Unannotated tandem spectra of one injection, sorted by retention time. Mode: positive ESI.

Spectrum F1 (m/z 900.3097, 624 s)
287.2379;75, 313.2737;58, 339.2900;61, 576.5048;88, 577.5184;493, 578.5219;999,
579.5239;313, 599.5010;147, 600.5057;330, 601.5113;232, 602.5216;132, 603.5303;88,
604.5386;68, 625.5187;97, 626.5210;314, 627.5219;118, 882.7592;199, 883.7629;171

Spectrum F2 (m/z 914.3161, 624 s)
59.0626;17, 578.5198;21, 590.5156;20, 600.4994;34, 601.4977;18, 602.5205;24,
608.8605;35, 609.8641;371, 610.8684;160, 611.8736;88, 612.8868;76, 613.8903;144,
614.8943;30, 615.5404;26, 616.5341;31, 895.8666;41, 897.7668;21, 914.3204;999

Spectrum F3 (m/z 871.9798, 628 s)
250.2712;197, 551.5224;250, 572.5743;544, 573.5061;298, 574.5026;511, 575.5045;999,
577.5302;384, 598.4938;217, 598.5862;457, 599.4946;215, 599.5184;131, 600.5176;131,
600.5989;174, 601.5183;174, 606.5453;328, 813.6777;152, 854.7405;364, 854.8151;208

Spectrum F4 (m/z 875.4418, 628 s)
263.2381;59, 575.5026;986, 576.5062;802, 577.5178;919, 578.5212;728, 601.5188;999,
602.5222;846, 603.5364;147, 604.5384;205, 840.7532;46, 857.7585;48, 858.7635;286,
872.9783;44

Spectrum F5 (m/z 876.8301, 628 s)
575.5046;390, 576.5074;883, 577.5115;999, 578.5223;817, 579.5257;807, 601.5205;326,
602.5231;908, 603.5261;970, 604.5391;144, 605.5427;170, 841.7571;53, 859.7674;329,
873.9720;50

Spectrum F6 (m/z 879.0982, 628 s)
575.5027;131, 576.5068;309, 577.5122;685, 578.5164;984, 579.5220;999, 580.5288;591,
581.5313;354, 601.5240;60, 602.5200;232, 603.5261;576, 604.5300;750, 605.5314;590,
606.5417;82, 843.7588;44, 861.7721;195

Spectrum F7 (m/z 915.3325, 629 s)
609.8679;59, 610.8734;606, 611.8801;651, 612.8862;409, 613.8920;147, 915.3323;999

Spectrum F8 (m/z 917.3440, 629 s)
611.8792;153, 612.8834;999, 613.8907;735, 614.8949;94, 917.3414;873

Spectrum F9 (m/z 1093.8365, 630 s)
195.0366;560, 237.0836;999, 905.7574;52, 998.7885;88, 1028.8456;84, 1093.8301;235

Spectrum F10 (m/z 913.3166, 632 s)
264.2687;24, 591.5334;93, 592.5372;72, 607.8567;23, 608.8585;229, 609.8654;258,
610.8714;216, 611.8760;153, 612.8836;83, 613.5172;24, 613.8915;37, 614.5216;19,
625.5172;25, 626.5202;18, 894.8587;76, 895.8667;56, 896.7741;21, 913.3196;999

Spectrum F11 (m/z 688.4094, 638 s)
369.3286;73, 369.3532;999, 653.4771;440

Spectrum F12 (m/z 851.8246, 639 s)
550.4897;45, 551.5042;378, 552.5069;638, 577.5193;539, 578.5217;999

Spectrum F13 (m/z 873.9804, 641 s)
252.2698;126, 552.5228;62, 573.4760;57, 573.4913;86, 574.4930;199, 574.5908;999,
575.4998;522, 576.5045;670, 576.6025;131, 577.5233;330, 578.5193;112, 599.5052;120,
600.5051;462, 600.6144;89, 601.5167;321, 602.5273;154, 856.7411;375, 856.8431;274

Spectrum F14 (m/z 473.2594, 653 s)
59.0633;253, 116.9689;80, 134.9780;20, 195.0360;448, 237.0825;497, 279.0925;141,
473.2648;999

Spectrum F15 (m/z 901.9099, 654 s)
252.2660;66, 599.5026;65, 600.5073;50, 600.6122;50, 601.5154;299, 602.5166;617,
602.6223;999, 603.5336;206, 604.5345;407, 604.6251;43, 628.5171;44, 883.7546;168,
883.7795;92, 884.7436;44, 884.7806;87, 884.8661;202

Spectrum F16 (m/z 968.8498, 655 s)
599.4977;178, 601.5187;20, 601.5292;25, 619.5685;20, 646.5892;21, 647.5980;36,
653.5411;31, 655.5776;21, 669.5807;86, 671.5687;26, 671.5978;138, 673.6010;39,
883.7426;57, 910.7845;61, 933.8412;31, 951.7999;19, 951.8425;148, 968.8591;999

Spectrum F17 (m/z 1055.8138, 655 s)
195.0350;886, 579.5453;112, 580.5422;75, 699.4932;41, 866.8171;46, 867.8215;402,
871.7682;258, 909.7732;47, 1037.9658;75, 1037.9894;369, 1038.7654;100, 1055.7996;999

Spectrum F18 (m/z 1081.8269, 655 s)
116.9692;35, 195.0362;697, 866.8005;38, 887.7411;82, 887.7906;33, 1081.8268;999

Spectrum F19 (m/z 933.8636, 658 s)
369.3532;14, 603.5038;10, 603.5314;90, 604.5351;148, 605.5375;35, 606.5517;22,
631.5517;30, 631.5778;18, 632.5736;31, 633.5748;168, 634.5803;206, 635.5983;43,
636.5985;57, 660.6026;18, 662.6176;13, 677.7028;11, 916.8152;30, 933.8615;999

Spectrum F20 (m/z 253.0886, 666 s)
59.0632;410, 116.9686;756, 134.9790;60, 195.0363;999, 253.0896;111

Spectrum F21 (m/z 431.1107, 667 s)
116.9681;144, 195.0361;681, 237.0838;999, 431.1123;108

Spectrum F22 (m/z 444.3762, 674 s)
59.0631;564, 165.0891;43, 185.1208;52, 195.0345;70, 250.1790;70, 337.1805;26,
347.3224;67, 384.1987;28, 384.2195;175, 386.3056;37, 399.2523;48, 409.3377;34,
409.3740;29, 427.1675;34, 427.2071;30, 427.3111;103, 427.3777;155, 444.3793;999

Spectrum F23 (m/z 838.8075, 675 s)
184.0729;42, 537.4880;41, 537.5184;136, 551.5009;156, 565.5513;999, 579.5318;129,
593.5858;60, 626.9912;89, 761.5071;72, 773.5494;56, 778.6031;87, 779.6062;75,
780.5493;47, 791.5377;40, 821.7932;101, 838.7952;834

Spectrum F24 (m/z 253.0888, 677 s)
59.0634;414, 116.9684;647, 134.9787;56, 195.0360;999, 253.0894;103

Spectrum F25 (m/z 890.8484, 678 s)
575.5070;56, 577.5118;31, 589.5555;114, 591.5681;734, 593.5836;415, 603.5284;109,
617.5820;425, 619.5975;129, 645.6151;127, 873.8170;142, 890.8432;999

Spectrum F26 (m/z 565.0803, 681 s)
195.0364;267, 311.0003;56, 329.0069;172, 371.0535;999, 565.0811;95

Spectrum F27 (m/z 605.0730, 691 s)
217.0176;999, 411.0460;946, 605.0704;127

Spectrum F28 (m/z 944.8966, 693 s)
369.3455;34, 575.4993;77, 601.5222;87, 603.5219;51, 623.5714;33, 645.6152;744,
647.6317;548, 671.6306;450, 673.6447;101, 927.8715;152, 944.8911;999

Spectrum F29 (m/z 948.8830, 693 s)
369.3490;64, 535.4723;48, 549.4909;53, 563.5161;23, 647.6153;21, 648.6486;18,
649.5916;340, 650.5788;19, 650.6031;21, 651.5815;21, 651.6118;136, 661.6069;36,
663.6194;39, 675.6216;110, 677.6427;139, 689.6454;68, 691.6630;28, 948.8826;999

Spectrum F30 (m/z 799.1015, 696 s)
217.0178;598, 411.0457;999, 587.0599;46, 605.0743;312, 799.1025;172

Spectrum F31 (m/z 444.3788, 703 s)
59.0631;489, 185.1159;84, 195.0349;74, 217.0118;52, 250.1764;138, 315.1837;79,
315.2508;66, 347.3174;96, 362.1922;163, 384.0226;69, 384.2098;153, 384.2323;52,
386.2026;73, 409.3651;105, 426.2172;64, 427.3167;183, 427.3804;208, 444.3782;999

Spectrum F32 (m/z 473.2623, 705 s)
59.0630;206, 116.9686;51, 195.0360;262, 237.0821;288, 279.0926;63, 473.2636;999

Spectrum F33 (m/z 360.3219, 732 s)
85.0301;49, 105.0339;124, 127.0392;68, 145.0503;96, 163.0750;611, 217.0152;25,
249.1844;40, 318.9657;45, 324.2163;149, 325.1110;66, 325.2184;28, 342.2285;72,
343.1090;48, 343.1551;103, 360.3236;999

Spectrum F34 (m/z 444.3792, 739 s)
59.0629;486, 185.1167;54, 195.0354;51, 217.0205;46, 250.1778;214, 315.1831;65,
347.3176;62, 362.1858;72, 367.3369;57, 384.2122;162, 399.2510;20, 409.3705;80,
427.3141;198, 427.3550;34, 427.3808;188, 444.3785;999

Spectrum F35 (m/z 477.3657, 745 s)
59.0637;300, 116.9679;77, 195.0374;480, 217.0168;99, 237.0795;49, 241.1073;66,
261.1113;103, 283.2261;131, 314.9972;189, 363.3101;135, 372.9807;110, 416.9625;174,
416.9790;72, 417.0534;210, 417.1289;72, 442.3198;231, 460.2981;91, 477.3690;999

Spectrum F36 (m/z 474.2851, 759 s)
59.0635;335, 116.9687;44, 195.0363;316, 196.0396;116, 237.0817;193, 238.0865;235,
280.0980;77, 353.2478;168, 414.1867;52, 439.3195;999, 457.3268;155

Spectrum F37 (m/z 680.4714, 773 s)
439.2044;48, 495.2652;218, 551.3259;235, 607.3918;292, 663.4503;999, 680.4796;154

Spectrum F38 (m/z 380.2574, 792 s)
195.0332;88, 216.1856;62, 217.0179;86, 218.0187;68, 234.1902;102, 251.0505;92,
251.2028;55, 252.2021;220, 259.9417;63, 281.2357;58, 309.2261;229, 326.2357;72,
327.2361;999, 345.2481;279, 362.1941;184, 363.2566;803, 363.3085;87, 380.2597;214

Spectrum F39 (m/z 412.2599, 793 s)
59.0520;48, 87.0452;55, 117.0925;42, 195.0352;115, 196.0396;62, 217.0183;925,
218.0212;999, 232.9823;153, 250.9962;40, 293.0043;156, 310.9743;103, 311.0196;43,
352.0096;41, 352.0415;117, 367.2729;42, 371.1638;75, 395.2620;301

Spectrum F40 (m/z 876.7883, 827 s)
575.5007;28, 577.5170;592, 579.5341;35, 603.5330;365, 859.7643;26, 876.7964;999

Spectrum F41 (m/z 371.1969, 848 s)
59.0636;185, 116.9683;500, 129.0558;42, 134.9782;47, 195.0361;999, 268.2644;57,
268.9492;108, 310.9940;272, 329.0070;281, 353.0395;83, 354.3760;42

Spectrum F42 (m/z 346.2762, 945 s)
59.0631;186, 75.0283;197, 76.0411;67, 98.9848;197, 117.0725;107, 174.9890;76,
235.2075;147, 242.2310;43, 252.9983;52, 286.0582;56, 286.2197;999, 310.2383;392,
328.1082;50, 328.2507;751, 329.0061;299, 329.0831;279, 329.1446;70, 329.2160;100

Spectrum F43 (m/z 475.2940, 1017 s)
59.0630;190, 195.0331;153, 239.0003;184, 239.0871;163, 251.0497;268, 259.0649;155,
295.1893;71, 295.2010;118, 307.1073;225, 332.9626;251, 354.2516;319, 363.1688;401,
390.2109;81, 414.9584;532, 415.1416;93, 419.2232;94, 419.2396;178, 440.3210;999

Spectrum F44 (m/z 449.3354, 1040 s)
59.0629;675, 116.9684;51, 195.0361;234, 196.0395;94, 197.0389;51, 217.0180;49,
232.9892;72, 238.9983;43, 253.0904;40, 254.0888;53, 254.9735;138, 255.1224;62,
272.9709;46, 344.9946;31, 361.0327;74, 388.9863;44, 414.3162;34, 449.3385;999

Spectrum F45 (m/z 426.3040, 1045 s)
101.0613;369, 159.0990;36, 195.0350;75, 217.1432;63, 233.1768;36, 278.9950;36,
288.9254;55, 336.8596;86, 354.8713;108, 409.2444;76, 409.2784;790, 426.3044;999

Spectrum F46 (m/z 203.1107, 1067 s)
61.9307;72, 82.9996;791, 101.0093;999, 101.9535;45, 102.9551;131, 111.0049;100,
117.9782;51, 119.0193;105, 120.9412;83, 120.9661;125, 125.0237;42, 130.9621;45,
143.0197;231, 143.0549;609, 161.0315;72, 161.0658;230, 161.9681;488, 203.1120;202

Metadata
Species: Homo sapiens
Clinical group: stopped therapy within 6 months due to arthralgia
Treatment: aromatase inhibitor therapy
Material: serum
Method: positive mode
Time: 3 months
Project: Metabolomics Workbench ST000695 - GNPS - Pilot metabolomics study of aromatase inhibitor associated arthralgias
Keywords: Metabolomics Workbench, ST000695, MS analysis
